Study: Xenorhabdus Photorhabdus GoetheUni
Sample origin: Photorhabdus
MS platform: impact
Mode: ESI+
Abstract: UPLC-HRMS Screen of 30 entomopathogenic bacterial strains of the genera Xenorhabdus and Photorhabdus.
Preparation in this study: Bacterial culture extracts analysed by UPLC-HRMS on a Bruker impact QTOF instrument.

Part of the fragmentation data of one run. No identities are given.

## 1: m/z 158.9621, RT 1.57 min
95.0224 | 138; 95.9706 | 112; 99.0546 | 89; 100.9299 | 98; 102.0453 | 135
103.0530 | 83; 105.0432 | 207; 106.9891 | 69; 115.0518 | 296; 116.0509 | 86
116.9485 | 98; 117.0594 | 190; 123.0782 | 69; 126.8931 | 89; 126.9655 | 60
128.0495 | 109; 128.9322 | 115; 130.0632 | 999; 131.0691 | 233; 132.0783 | 175
132.8680 | 69; 133.0781 | 83; 135.1237 | 106; 136.9528 | 100; 139.9785 | 75
140.0479 | 46; 141.0671 | 40; 142.0711 | 115; 142.8951 | 95; 142.9424 | 46
143.0726 | 224; 144.0797 | 221; 145.0846 | 95; 156.0659 | 49

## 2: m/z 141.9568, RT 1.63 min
97.9664 | 999; 99.0542 | 226; 99.0885 | 277; 105.0423 | 180; 106.0453 | 180
112.0195 | 277; 113.0273 | 548; 113.1081 | 64; 113.9646 | 187; 114.0296 | 213
114.9960 | 77; 115.0268 | 64; 115.0519 | 774; 115.9289 | 168; 116.0479 | 574
117.0584 | 658; 118.0178 | 71; 118.0649 | 606; 119.0561 | 251; 120.0392 | 284
124.0735 | 297; 126.0347 | 180; 126.9420 | 239; 128.0477 | 206; 129.0662 | 239
130.9865 | 135

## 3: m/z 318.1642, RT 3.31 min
120.0787 | 102; 125.0691 | 88; 129.1005 | 187; 130.0853 | 95; 147.1113 | 236
153.1003 | 56; 157.0830 | 53; 181.0970 | 112; 199.1156 | 273; 217.1330 | 103
226.1546 | 70; 227.1171 | 205; 244.1649 | 800; 245.0967 | 47; 245.1677 | 85
255.1125 | 337; 256.1149 | 60; 264.1393 | 55; 283.1061 | 52; 286.1658 | 999
287.1687 | 74; 300.1695 | 422; 301.1748 | 83; 318.1651 | 138

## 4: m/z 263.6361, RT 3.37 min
95.0464 | 358; 95.0832 | 299; 95.1187 | 266; 99.0042 | 326; 105.0683 | 288
110.0698 | 386; 112.0497 | 548; 113.0667 | 299; 114.9808 | 429; 115.0532 | 337
116.0683 | 266; 116.9800 | 304; 120.0787 | 755; 121.0784 | 304; 126.0898 | 261
128.1100 | 288; 129.0694 | 369; 129.1023 | 293; 130.0632 | 999; 132.1028 | 299
136.0723 | 282; 139.0371 | 565; 145.0814 | 315; 145.9257 | 353; 152.0548 | 630
154.0651 | 304; 156.0794 | 353; 163.0828 | 277; 164.9374 | 310; 197.1172 | 543
205.0917 | 266; 211.1335 | 440; 227.1201 | 364; 230.1918 | 440; 233.1227 | 277
260.1679 | 271

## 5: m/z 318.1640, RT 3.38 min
120.0792 | 179; 125.0696 | 95; 129.1009 | 191; 130.0849 | 128; 147.1116 | 240
153.1012 | 70; 181.0969 | 76; 199.1155 | 274; 217.1328 | 98; 226.1546 | 75
227.1180 | 268; 244.1654 | 713; 245.1288 | 54; 245.1688 | 113; 255.1125 | 287
256.1156 | 48; 264.1386 | 62; 277.1596 | 56; 283.1078 | 46; 286.1652 | 999
287.1685 | 64; 300.1703 | 465; 301.1731 | 92; 318.1649 | 114

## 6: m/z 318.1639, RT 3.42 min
116.0692 | 50; 120.0795 | 150; 125.0694 | 82; 129.1009 | 186; 130.0632 | 45
130.0852 | 82; 147.1118 | 235; 153.1008 | 71; 181.0971 | 98; 199.1150 | 337
217.1322 | 59; 226.1553 | 76; 227.1173 | 233; 228.1211 | 48; 244.1649 | 711
245.0941 | 41; 245.1289 | 66; 245.1678 | 76; 255.1129 | 293; 264.1377 | 82
277.1598 | 78; 286.1653 | 999; 287.1693 | 71; 300.1702 | 421; 301.1733 | 107
310.1545 | 56; 318.1637 | 121

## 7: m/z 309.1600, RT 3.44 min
97.0728 | 49; 98.0579 | 66; 100.0482 | 62; 101.0691 | 46; 102.0350 | 375
103.0524 | 60; 110.0704 | 95; 115.0844 | 65; 120.0800 | 358; 121.0821 | 44
123.0905 | 48; 126.0533 | 43; 129.1000 | 121; 130.0612 | 99; 130.0840 | 143
132.0791 | 45; 136.0752 | 83; 147.1112 | 117; 171.0589 | 614; 172.0586 | 52
173.0604 | 67; 175.1174 | 100; 181.0967 | 120; 199.0552 | 108; 217.1317 | 56
227.0850 | 999; 228.0889 | 90; 228.1357 | 43; 244.1626 | 86; 255.1503 | 50

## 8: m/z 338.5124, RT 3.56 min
104.0522 | 125; 110.0696 | 638; 115.0858 | 79; 120.0794 | 164; 129.1010 | 287
130.0843 | 137; 143.1170 | 67; 147.1120 | 348; 169.1327 | 151; 170.0808 | 70
175.1039 | 65; 181.1307 | 67; 184.1078 | 89; 197.1307 | 79; 199.1080 | 64
211.1456 | 72; 217.1333 | 90; 226.1266 | 338; 226.1537 | 177; 240.1253 | 313
244.1284 | 131; 244.1652 | 999; 245.1276 | 180; 245.1673 | 194; 249.1536 | 67
266.1622 | 157; 274.1528 | 190; 298.1546 | 202; 312.1526 | 102

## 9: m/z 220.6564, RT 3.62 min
103.0515 | 460; 104.0490 | 241; 105.0328 | 589; 106.0359 | 236; 109.9911 | 264
110.0714 | 292; 111.0414 | 348; 113.9629 | 196; 119.0482 | 550; 119.8419 | 230
120.0792 | 915; 121.0268 | 247; 121.0629 | 707; 126.0547 | 292; 130.0621 | 241
133.0484 | 208; 135.0437 | 202; 139.9752 | 185; 142.0652 | 236; 142.9523 | 270
156.0468 | 208; 158.0588 | 191; 159.0285 | 359; 159.0558 | 225; 163.0411 | 247
165.0550 | 999; 165.8847 | 208; 168.0928 | 196; 173.0479 | 230; 176.1259 | 213
179.0459 | 180; 179.0714 | 185; 189.9927 | 225; 195.0415 | 253; 206.0959 | 196
214.0525 | 275

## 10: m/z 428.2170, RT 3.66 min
183.1501 | 47; 188.0910 | 71; 199.1081 | 83; 211.1436 | 49; 217.1178 | 331
269.1067 | 131; 270.1092 | 50; 296.1585 | 132; 302.1454 | 66; 314.1705 | 235
314.8315 | 80; 315.1670 | 62; 316.1425 | 54; 323.8269 | 53; 324.6562 | 68
356.1806 | 90; 363.1789 | 47; 366.1752 | 57; 366.6754 | 45; 377.1772 | 45
380.1713 | 574; 380.6729 | 203; 381.1746 | 110; 397.1660 | 46; 419.7177 | 62
422.2135 | 999; 422.8818 | 301; 423.2124 | 66; 428.2152 | 73

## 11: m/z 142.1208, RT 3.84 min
97.9686 | 110; 98.9531 | 186; 102.0111 | 255; 103.0540 | 324; 104.0493 | 117
108.9504 | 448; 112.0846 | 214; 113.0294 | 276; 115.0552 | 379; 116.0510 | 131
116.9645 | 324; 117.0508 | 214; 127.9803 | 69; 128.0473 | 999; 128.1209 | 138
136.9539 | 269; 140.0526 | 248

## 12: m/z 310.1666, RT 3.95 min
104.0511 | 851; 106.0472 | 55; 120.0795 | 221; 129.1008 | 195; 130.0852 | 148
147.1116 | 237; 183.1485 | 41; 217.1325 | 176; 226.1542 | 136; 244.1655 | 999
245.1290 | 104; 245.1671 | 106; 308.1025 | 105; 310.1679 | 45

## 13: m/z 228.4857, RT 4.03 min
96.9589 | 328; 100.9301 | 257; 105.9353 | 236; 114.9701 | 236; 115.0835 | 514
124.1105 | 303; 126.0982 | 278; 128.9478 | 506; 129.1033 | 340; 130.0634 | 369
130.9467 | 224; 132.0436 | 489; 132.0804 | 506; 141.0988 | 236; 143.1285 | 286
144.0790 | 261; 145.9288 | 282; 145.9685 | 199; 156.0778 | 211; 159.0904 | 672
160.0752 | 220; 160.0954 | 245; 163.9420 | 402; 164.0943 | 216; 165.0549 | 257
177.0701 | 203; 181.0958 | 999; 186.0590 | 199; 186.9563 | 601; 197.1322 | 195
201.0296 | 199; 211.1488 | 191; 225.1287 | 464; 226.0997 | 195; 226.1404 | 286
226.1811 | 236

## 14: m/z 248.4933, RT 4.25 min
95.0585 | 51; 97.0743 | 64; 112.0853 | 301; 114.1006 | 66; 115.0849 | 246
118.0640 | 89; 126.1013 | 419; 130.0638 | 856; 130.0963 | 59; 131.0677 | 94
132.0794 | 182; 140.0807 | 48; 142.0638 | 91; 144.0792 | 102; 146.0589 | 298
154.0963 | 91; 159.0916 | 640; 160.0946 | 78; 169.1348 | 41; 170.0599 | 362
171.0636 | 43; 185.1031 | 45; 188.0703 | 999; 188.1503 | 374; 189.0736 | 121
205.0967 | 128; 211.1548 | 92; 221.1594 | 256; 222.1604 | 46; 233.1589 | 737
233.8272 | 66; 239.1862 | 116

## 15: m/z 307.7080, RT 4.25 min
104.0510 | 744; 105.0524 | 60; 106.0467 | 79; 115.0858 | 46; 116.0691 | 56
120.0786 | 170; 126.1016 | 49; 129.1009 | 216; 130.0632 | 123; 130.0849 | 77
146.0581 | 43; 147.0753 | 43; 147.1111 | 228; 159.0917 | 56; 174.0548 | 46
188.0693 | 151; 188.1528 | 44; 205.0956 | 46; 206.0995 | 41; 217.1336 | 245
226.1545 | 139; 233.1607 | 92; 244.1653 | 999; 245.1297 | 127; 245.1446 | 92
245.1676 | 120; 251.1194 | 50; 256.1976 | 59; 256.2101 | 55; 278.7039 | 65
286.1626 | 59; 307.7085 | 251

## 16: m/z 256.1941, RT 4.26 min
95.0588 | 144; 97.0741 | 137; 112.0844 | 451; 114.1012 | 98; 115.0853 | 373
117.0697 | 73; 126.1014 | 314; 127.1038 | 75; 130.0642 | 999; 130.0956 | 105
131.0670 | 85; 132.0431 | 480; 132.0804 | 73; 140.0800 | 94; 142.0650 | 66
146.0591 | 337; 152.0558 | 127; 152.1407 | 71; 154.0965 | 195; 157.0749 | 317
158.0602 | 553; 159.0911 | 230; 170.0595 | 127; 175.0865 | 839; 183.1492 | 97
185.1032 | 86; 188.0701 | 212; 188.1506 | 306; 203.0808 | 73; 221.0923 | 313
221.1599 | 231; 222.1611 | 102; 225.1718 | 75; 239.1849 | 187; 242.1965 | 95
253.1744 | 77

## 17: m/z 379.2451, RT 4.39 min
112.0853 | 15; 115.0847 | 15; 126.1017 | 29; 129.1015 | 12; 159.0917 | 53
167.0819 | 34; 168.0844 | 12; 185.0925 | 12; 188.0702 | 51; 189.0738 | 12
205.0965 | 28; 221.1557 | 11; 230.1647 | 29; 239.1864 | 17; 244.1654 | 38
245.1681 | 18; 256.2133 | 19; 263.2025 | 14; 277.6943 | 11; 284.2080 | 17
286.2051 | 267; 286.7066 | 93; 287.2080 | 18; 301.2335 | 14; 349.7212 | 15
370.7316 | 15; 379.2455 | 999

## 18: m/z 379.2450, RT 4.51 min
112.0853 | 14; 126.1013 | 26; 159.0916 | 44; 188.0704 | 52; 205.0969 | 25
230.1646 | 25; 239.1861 | 15; 253.1655 | 13; 256.2126 | 15; 284.2079 | 15
286.2055 | 250; 286.7068 | 77; 287.2088 | 13; 301.2343 | 12; 349.7213 | 18
362.2193 | 11; 370.7326 | 15; 379.2453 | 999

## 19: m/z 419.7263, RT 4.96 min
133.0595 | 61; 155.0803 | 152; 183.1490 | 109; 213.0865 | 112; 217.1333 | 118
230.1132 | 999; 231.1163 | 85; 240.1702 | 43; 245.1284 | 95; 252.1339 | 101
337.2227 | 269; 338.2263 | 48; 365.2179 | 228; 366.2211 | 47; 399.2024 | 100

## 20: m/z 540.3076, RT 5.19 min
200.1392 | 477; 201.1246 | 46; 201.1420 | 44; 215.1387 | 999; 216.1419 | 90
228.1339 | 254; 308.1967 | 64; 316.1866 | 101; 417.7401 | 119; 418.2407 | 60
426.7443 | 84; 427.2491 | 42; 537.3035 | 55

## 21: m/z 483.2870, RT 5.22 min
183.1484 | 104; 211.1440 | 130; 215.1387 | 999; 216.1420 | 117; 308.1970 | 42
316.1862 | 91; 417.7393 | 54; 474.2815 | 98; 483.2858 | 64

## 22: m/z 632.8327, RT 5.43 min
147.0749 | 64; 229.1544 | 60; 244.1289 | 999; 245.1315 | 151; 337.2233 | 84
360.1913 | 227; 361.1945 | 60; 365.2184 | 133; 366.2220 | 41; 376.1851 | 68
609.3394 | 244; 610.3425 | 81; 629.3619 | 49; 632.8359 | 62

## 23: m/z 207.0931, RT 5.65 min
98.0570 | 132; 98.1074 | 41; 106.0271 | 465; 108.0406 | 43; 109.0266 | 119
111.0753 | 43; 114.0893 | 45; 117.0765 | 42; 122.0230 | 46; 123.0538 | 100
124.0505 | 45; 131.0596 | 56; 135.0518 | 137; 136.0380 | 107; 137.0222 | 999
138.0248 | 62; 138.1236 | 94; 146.0196 | 45; 154.0719 | 95; 157.9869 | 49
161.0828 | 41; 164.0704 | 49; 177.1011 | 253; 183.1501 | 70; 194.1301 | 103
195.1311 | 50; 207.0905 | 49

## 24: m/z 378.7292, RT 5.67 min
95.0588 | 14; 100.0738 | 11; 115.0849 | 14; 159.0917 | 41; 170.0925 | 14
188.0706 | 63; 195.1487 | 11; 205.0969 | 24; 220.1424 | 49; 229.1477 | 131
233.1633 | 23; 256.1667 | 15; 282.1920 | 10; 285.6897 | 250; 286.1914 | 73
286.6919 | 13; 300.2027 | 24; 378.7297 | 999

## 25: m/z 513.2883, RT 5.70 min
116.0691 | 44; 171.1491 | 248; 199.1441 | 202; 227.1025 | 46; 229.1540 | 40
245.1132 | 999; 246.1154 | 80; 342.1808 | 57; 414.2185 | 196; 414.7196 | 101
455.2654 | 93

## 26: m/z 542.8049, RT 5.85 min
116.0693 | 102; 197.1283 | 86; 212.1040 | 53; 215.1391 | 68; 229.1546 | 85
230.1134 | 134; 244.1281 | 56; 263.1385 | 386; 264.1407 | 63; 296.1959 | 65
331.1624 | 67; 360.1918 | 999; 361.1947 | 224; 395.2639 | 56; 411.7418 | 57
430.2294 | 42; 437.7370 | 118; 438.2391 | 59; 459.2613 | 77

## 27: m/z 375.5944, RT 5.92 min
116.0691 | 389; 124.1111 | 144; 142.1219 | 50; 176.1286 | 109; 183.1489 | 97
185.1642 | 101; 190.1267 | 106; 197.1270 | 50; 213.1605 | 55; 229.1547 | 999
230.1583 | 131; 230.1888 | 58; 247.1657 | 60; 254.1960 | 55; 263.1373 | 134
282.1919 | 195; 286.2050 | 46; 295.1911 | 47; 296.1972 | 205; 303.2275 | 68
312.1844 | 155; 312.6874 | 44; 355.1409 | 96; 360.1898 | 77; 364.9206 | 182
365.2524 | 116; 372.2350 | 70; 373.1453 | 43

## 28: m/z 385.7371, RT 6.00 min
95.0583 | 17; 115.0821 | 25; 116.0687 | 70; 120.0797 | 36; 136.0741 | 29
147.0784 | 28; 157.0637 | 26; 159.0920 | 47; 160.0744 | 25; 171.1490 | 41
185.1655 | 29; 195.1477 | 26; 199.1231 | 28; 202.0860 | 97; 203.0890 | 15
213.1590 | 20; 215.1393 | 13; 219.1131 | 42; 220.1408 | 67; 223.1806 | 14
229.1547 | 44; 233.1634 | 19; 238.1546 | 17; 247.1474 | 13; 255.1821 | 16
283.1767 | 13; 300.2003 | 24; 322.1445 | 15; 352.2614 | 15; 379.2463 | 20
379.7462 | 30; 383.2206 | 13; 385.7372 | 999

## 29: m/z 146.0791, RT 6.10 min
95.0501 | 92; 100.0719 | 101; 102.0438 | 74; 103.0524 | 999; 104.0551 | 116
107.0468 | 84; 110.0578 | 126; 115.0548 | 190; 117.0666 | 131; 118.0618 | 64
121.0822 | 45; 131.0479 | 292; 142.0628 | 94; 143.0671 | 72; 144.0804 | 121
146.0779 | 87

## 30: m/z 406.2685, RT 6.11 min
112.0837 | 13; 116.0686 | 35; 129.1008 | 13; 138.1253 | 14; 157.0637 | 16
159.0901 | 41; 183.1486 | 12; 188.0702 | 34; 202.0855 | 16; 205.0984 | 23
211.1444 | 19; 213.1223 | 12; 226.1547 | 14; 227.1639 | 12; 229.1554 | 51
239.1668 | 12; 251.1483 | 9; 253.1666 | 12; 257.1900 | 18; 281.7109 | 15
283.7058 | 25; 290.2254 | 13; 292.2142 | 11; 293.2291 | 10; 304.7126 | 16
313.2291 | 166; 313.7312 | 73; 314.2321 | 19; 342.2062 | 14; 364.2313 | 10
372.7352 | 10; 376.7399 | 15; 385.2534 | 21; 397.7541 | 25; 398.2507 | 11
406.2688 | 999

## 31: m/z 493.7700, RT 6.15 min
110.0700 | 83; 116.0692 | 999; 117.0716 | 62; 120.0786 | 104; 124.1111 | 77
128.0697 | 52; 136.0744 | 219; 151.0377 | 73; 155.0824 | 200; 166.0849 | 76
183.1500 | 215; 185.0923 | 91; 197.1280 | 68; 211.1434 | 91; 212.1025 | 61
213.0834 | 116; 215.1390 | 126; 217.1343 | 225; 229.1530 | 163; 235.1430 | 131
244.1669 | 63; 245.1264 | 110; 246.1306 | 74; 252.1342 | 57; 260.1842 | 50
263.1393 | 107; 265.1526 | 56; 316.2211 | 119; 330.2208 | 163; 337.2228 | 108
360.1921 | 76; 365.2157 | 168; 378.1638 | 69; 399.2018 | 109; 457.2500 | 51
480.2815 | 65

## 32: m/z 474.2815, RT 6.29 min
100.0736 | 54; 128.0690 | 45; 185.1644 | 999; 186.1680 | 88; 213.1592 | 610
214.1622 | 40; 245.1028 | 72; 262.1298 | 749; 263.1311 | 84; 361.1979 | 109

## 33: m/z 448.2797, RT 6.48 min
104.0516 | 315; 112.0865 | 193; 116.0696 | 439; 120.0795 | 488; 124.1114 | 501
129.1017 | 292; 130.0623 | 323; 137.0204 | 287; 147.0776 | 307; 147.1103 | 218
149.0219 | 196; 155.0834 | 261; 183.1516 | 158; 188.0711 | 198; 195.1486 | 144
201.1219 | 148; 202.0872 | 188; 208.0967 | 161; 217.1321 | 350; 225.0880 | 245
226.1542 | 148; 227.1058 | 250; 228.1053 | 154; 229.0974 | 166; 229.1550 | 225
244.1286 | 189; 244.1658 | 189; 267.1322 | 153; 289.6951 | 256; 355.2396 | 203
379.2473 | 223; 381.7263 | 144; 439.2719 | 230; 439.7777 | 203; 444.1763 | 168
448.2802 | 999

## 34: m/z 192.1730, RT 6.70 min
95.0459 | 84; 100.0772 | 109; 100.9392 | 100; 103.0520 | 131; 103.9517 | 106
105.0683 | 999; 106.0680 | 109; 107.0466 | 252; 109.9407 | 90; 111.0453 | 100
112.0239 | 174; 117.9435 | 84; 120.0811 | 128; 121.9696 | 125; 126.9478 | 96
126.9930 | 84; 129.0622 | 112; 130.0652 | 439; 130.9603 | 93; 131.9574 | 87
133.0107 | 177; 133.0484 | 93; 133.9560 | 121; 135.0438 | 290; 136.9584 | 106
139.0049 | 168; 139.1201 | 115; 146.9759 | 109; 149.8978 | 106; 153.1341 | 93
154.0742 | 96; 155.0808 | 87; 165.0685 | 103; 165.1044 | 100; 168.0549 | 100
172.9578 | 199

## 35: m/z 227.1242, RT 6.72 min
95.0474 | 59; 96.9581 | 48; 97.9414 | 43; 98.0928 | 61; 100.9304 | 70
103.0528 | 80; 107.0838 | 71; 109.0275 | 92; 110.0337 | 41; 112.1065 | 56
113.9417 | 51; 113.9611 | 47; 114.0904 | 140; 116.0472 | 354; 117.0570 | 51
117.9330 | 53; 118.9395 | 81; 119.0472 | 115; 120.0407 | 56; 121.0628 | 115
125.0699 | 47; 128.9460 | 47; 137.0224 | 382; 138.0255 | 101; 139.0418 | 60
144.0430 | 999; 145.9317 | 42; 159.0819 | 53; 160.0722 | 43; 163.9420 | 56
181.0989 | 41; 193.0684 | 43; 224.1315 | 59

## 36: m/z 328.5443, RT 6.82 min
112.0841 | 108; 115.0521 | 105; 116.0675 | 140; 130.0643 | 125; 132.0803 | 198
159.0919 | 999; 170.0592 | 112; 171.1376 | 104; 188.0705 | 664; 189.0755 | 98
192.1433 | 524; 205.0980 | 247; 206.1412 | 269; 212.8191 | 108; 213.1559 | 112
220.0660 | 96; 233.8259 | 154; 234.1486 | 147; 242.1796 | 172; 249.1939 | 98
253.1635 | 137; 265.8452 | 358; 266.1890 | 114; 266.8527 | 775; 267.1875 | 137
285.2790 | 176; 307.8620 | 114; 309.1931 | 112; 313.2114 | 181; 314.8674 | 133
318.2269 | 134; 320.1989 | 101; 320.2260 | 92; 325.2114 | 138

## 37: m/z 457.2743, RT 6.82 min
116.0679 | 15; 124.1105 | 20; 129.0672 | 15; 142.1201 | 11; 147.0804 | 28
157.0639 | 207; 158.0680 | 17; 159.0906 | 27; 183.0792 | 12; 185.1646 | 11
188.0296 | 12; 188.0689 | 28; 205.0979 | 15; 213.1586 | 11; 229.1546 | 20
253.1673 | 9; 263.1383 | 22; 298.6868 | 51; 307.6924 | 44; 308.1567 | 9
308.1942 | 28; 310.1547 | 11; 326.2085 | 8; 360.1921 | 41; 364.2347 | 134
364.7355 | 49; 365.2386 | 17; 423.2809 | 9; 441.7602 | 9; 457.2740 | 999

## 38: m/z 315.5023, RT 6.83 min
120.0788 | 219; 126.1006 | 244; 129.0999 | 197; 130.0617 | 450; 130.0777 | 222
132.0790 | 162; 133.0792 | 187; 138.0224 | 194; 139.1126 | 172; 144.0537 | 162
157.0697 | 181; 159.0907 | 372; 166.0751 | 384; 167.0814 | 212; 173.0424 | 256
188.0692 | 999; 190.0321 | 415; 205.0977 | 215; 210.1106 | 181; 212.0808 | 175
222.1135 | 559; 223.1130 | 231; 225.1644 | 181; 229.1329 | 165; 238.1418 | 244
253.1664 | 184; 255.1113 | 165; 287.1300 | 165; 291.1245 | 187; 300.1665 | 372
300.8317 | 172; 301.1289 | 206; 312.1928 | 172; 312.6886 | 197; 313.1406 | 190
313.2020 | 240

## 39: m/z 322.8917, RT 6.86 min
95.0577 | 29; 112.0852 | 50; 116.0698 | 41; 123.1153 | 37; 126.1012 | 32
130.0648 | 84; 147.1299 | 22; 154.0955 | 22; 159.0914 | 167; 188.0701 | 193
205.0953 | 34; 210.1857 | 56; 211.1883 | 32; 217.1677 | 30; 225.1698 | 34
227.2121 | 22; 233.1986 | 67; 241.1831 | 28; 253.1641 | 41; 260.8652 | 199
261.2014 | 83; 285.2759 | 42; 302.7337 | 57; 303.2400 | 33; 307.8871 | 147
308.2189 | 57; 317.2178 | 36; 321.2110 | 25; 322.8923 | 999

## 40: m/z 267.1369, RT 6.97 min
95.0467 | 237; 95.0826 | 161; 103.0521 | 386; 107.0488 | 275; 115.0516 | 657
117.0687 | 167; 123.0425 | 757; 124.1095 | 327; 127.0745 | 193; 131.0471 | 187
135.0434 | 406; 137.0551 | 137; 137.0947 | 222; 138.9808 | 146; 147.0419 | 210
157.0647 | 187; 157.1048 | 137; 165.0699 | 213; 177.0641 | 161; 178.0777 | 263
179.0627 | 263; 179.0874 | 295; 197.0938 | 143; 207.0801 | 678; 208.0850 | 208
210.0676 | 190; 223.0742 | 152; 224.0838 | 643; 225.0915 | 999; 226.0942 | 275
227.1043 | 593; 230.1900 | 339; 234.2224 | 222; 235.2064 | 187; 235.2234 | 164
252.2339 | 222
